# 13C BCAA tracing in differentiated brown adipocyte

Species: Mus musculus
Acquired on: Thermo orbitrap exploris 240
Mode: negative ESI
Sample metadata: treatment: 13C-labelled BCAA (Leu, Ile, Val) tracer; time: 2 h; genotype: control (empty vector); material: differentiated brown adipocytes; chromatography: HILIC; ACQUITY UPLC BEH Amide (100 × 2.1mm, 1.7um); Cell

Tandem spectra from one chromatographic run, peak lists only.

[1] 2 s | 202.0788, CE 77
mz	46.773	48.541	53.452	56.336	56.507	56.539	77.032	105.288	133.067	162.560	169.745	176.176
RelativeIntensity	89	94	92	98	88	89	100	98	93	94	96	94

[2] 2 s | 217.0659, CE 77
mz	53.622	58.384	59.696	70.335	74.998	84.238	130.396	170.310	217.066
RelativeIntensity	5	5	5	5	4	5	5	5	100

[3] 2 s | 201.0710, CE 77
mz	51.653	54.916	56.864	79.890	147.663	160.362
RelativeIntensity	79	87	84	100	93	85

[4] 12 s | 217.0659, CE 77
mz	51.551	52.628	55.666	58.605	71.406	80.454	94.709	104.572	107.535	132.522	162.814	190.267	217.066
RelativeIntensity	5	5	5	5	5	5	5	5	5	6	5	5	100

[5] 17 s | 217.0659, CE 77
mz	48.860	79.296	91.585	109.676	172.472	174.838	217.066
RelativeIntensity	5	5	5	6	6	5	100

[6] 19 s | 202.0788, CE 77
mz	45.781	60.684	76.298	101.634	104.556	122.049	126.342	126.696
RelativeIntensity	90	98	85	99	87	100	90	87

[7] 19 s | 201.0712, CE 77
mz	51.304	55.371	68.911	79.579	82.617	93.945	102.828	162.477	182.440
RelativeIntensity	80	78	82	79	91	100	86	95	79

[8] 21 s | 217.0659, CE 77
mz	58.969	65.898	134.101	153.850	209.227	217.066
RelativeIntensity	5	5	5	5	5	100

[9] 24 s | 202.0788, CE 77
mz	51.328	54.602	59.452	66.018	67.567	82.175	90.325	91.758	92.683	102.834	135.007	142.709	157.593	195.945
RelativeIntensity	94	94	91	89	100	98	93	86	82	97	88	96	87	100

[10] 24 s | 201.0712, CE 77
mz	48.225	50.888	72.214	103.132	160.204	171.035	196.711
RelativeIntensity	84	85	82	87	80	87	100

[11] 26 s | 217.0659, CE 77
mz	53.859	54.402	56.505	62.373	67.541	95.558	113.527	148.651	150.661	192.169	203.795	217.066
RelativeIntensity	5	5	6	6	6	6	6	5	6	6	6	100

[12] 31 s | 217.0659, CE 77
mz	63.038	67.914	100.910	115.055	142.833	172.088	217.066
RelativeIntensity	6	7	8	7	9	7	100

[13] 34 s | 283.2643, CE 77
mz	79.957	283.264
RelativeIntensity	1	100

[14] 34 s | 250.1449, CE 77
mz	250.111	250.145
RelativeIntensity	1	100

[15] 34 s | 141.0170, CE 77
mz	59.014	141.017
RelativeIntensity	100	1

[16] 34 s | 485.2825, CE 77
mz	53.921	61.988	62.964	78.959	79.957	95.953	96.960	98.956	122.976	173.098	311.169	469.251	485.282
RelativeIntensity	5	1	12	5	6	2	9	1	1	1	2	2	100

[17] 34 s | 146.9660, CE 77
mz	45.993	61.988	146.966
RelativeIntensity	4	100	1

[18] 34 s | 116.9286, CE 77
mz	73.030	99.926	100.926	116.929
RelativeIntensity	1	31	1	100

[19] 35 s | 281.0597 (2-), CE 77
mz	79.957	80.965	81.953	95.952	96.960	97.960	98.956	98.964	145.066	241.081	241.583	281.060	463.309	464.313	465.309	481.154	482.162	483.165
RelativeIntensity	59	1	2	4	100	2	10	2	1	15	4	77	2	8	2	1	10	2

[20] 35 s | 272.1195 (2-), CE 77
mz	79.957	80.965	95.952	96.960	122.976	152.986	211.920	272.120	391.252	392.255	447.279	449.295
RelativeIntensity	31	2	9	100	2	19	1	28	11	3	3	4

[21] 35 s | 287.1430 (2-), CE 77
mz	79.957	95.952	96.960	152.986	287.143	477.326	478.329
RelativeIntensity	25	4	100	1	50	15	4

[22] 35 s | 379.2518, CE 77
mz	61.988	79.957	119.050	183.012	184.020	216.009	283.265	284.268	297.153	298.157	311.169
RelativeIntensity	3	23	9	5	1	1	71	2	100	4	1

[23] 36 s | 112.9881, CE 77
mz	40.019	41.003	68.996	84.993	112.988
RelativeIntensity	2	36	100	12	18

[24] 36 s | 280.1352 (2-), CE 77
mz	79.957	95.952	96.960	152.986	241.081	280.135	463.310	464.314
RelativeIntensity	27	4	100	1	1	46	15	4

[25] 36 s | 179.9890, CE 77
mz	61.988	68.996	97.900	102.086	112.002	136.041	146.094	152.036	179.989
RelativeIntensity	2	30	1	2	2	15	1	1	100

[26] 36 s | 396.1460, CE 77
mz	59.014	61.988	79.957	96.960	104.943	119.050	127.984	163.113	172.038	183.013	200.141	240.013	254.907	295.138	311.146	311.169	314.873	366.220
RelativeIntensity	2	20	31	16	2	9	2	3	2	5	2	2	9	3	3	100	4	2

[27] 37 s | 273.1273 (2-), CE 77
mz	79.957	95.952	96.960	152.987	273.127	449.294	450.298
RelativeIntensity	22	4	100	1	51	16	4

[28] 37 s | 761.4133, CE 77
mz	127.111	204.058	205.926	232.135	233.138	419.684	508.282	509.286	510.286	511.292	525.281
RelativeIntensity	16	17	18	68	27	17	100	66	96	50	28

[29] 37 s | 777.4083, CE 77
mz	138.902	204.140	232.135	233.139	261.077	267.034	322.216	339.202	524.277	525.278	526.282	527.285	714.405	722.227
RelativeIntensity	10	31	22	19	13	12	12	12	100	71	85	43	25	15

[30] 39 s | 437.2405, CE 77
mz	61.988
RelativeIntensity	100

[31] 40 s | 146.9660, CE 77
mz	45.993	61.988	146.966
RelativeIntensity	3	100	2

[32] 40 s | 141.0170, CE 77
mz	59.014	141.017
RelativeIntensity	100	1

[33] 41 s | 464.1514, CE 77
mz	59.014	61.988	89.024	146.966
RelativeIntensity	4	100	6	1

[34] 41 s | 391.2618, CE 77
mz	55.910	59.014	61.988	79.957	80.965	119.947	146.966	161.061	210.255	227.108	228.112	291.191
RelativeIntensity	6	71	100	9	6	13	34	7	6	92	10	35

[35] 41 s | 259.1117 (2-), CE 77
mz	79.957	80.965	95.952	96.960	152.986	216.079	244.075	259.112	421.263	422.267
RelativeIntensity	25	1	4	100	2	4	1	46	16	4

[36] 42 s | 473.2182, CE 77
mz	59.014
RelativeIntensity	100

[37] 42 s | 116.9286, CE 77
mz	59.014	99.926	100.926	116.929
RelativeIntensity	1	31	2	100

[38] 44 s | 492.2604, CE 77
mz	59.014	61.988	62.985	63.993	78.959	79.957	80.965	91.040	119.947	146.966	227.202	255.233	337.219	429.265
RelativeIntensity	3	100	1	7	2	1	1	2	2	4	1	2	5	2

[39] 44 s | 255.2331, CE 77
mz	255.233
RelativeIntensity	100

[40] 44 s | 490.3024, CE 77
mz	59.014	61.988
RelativeIntensity	2	100
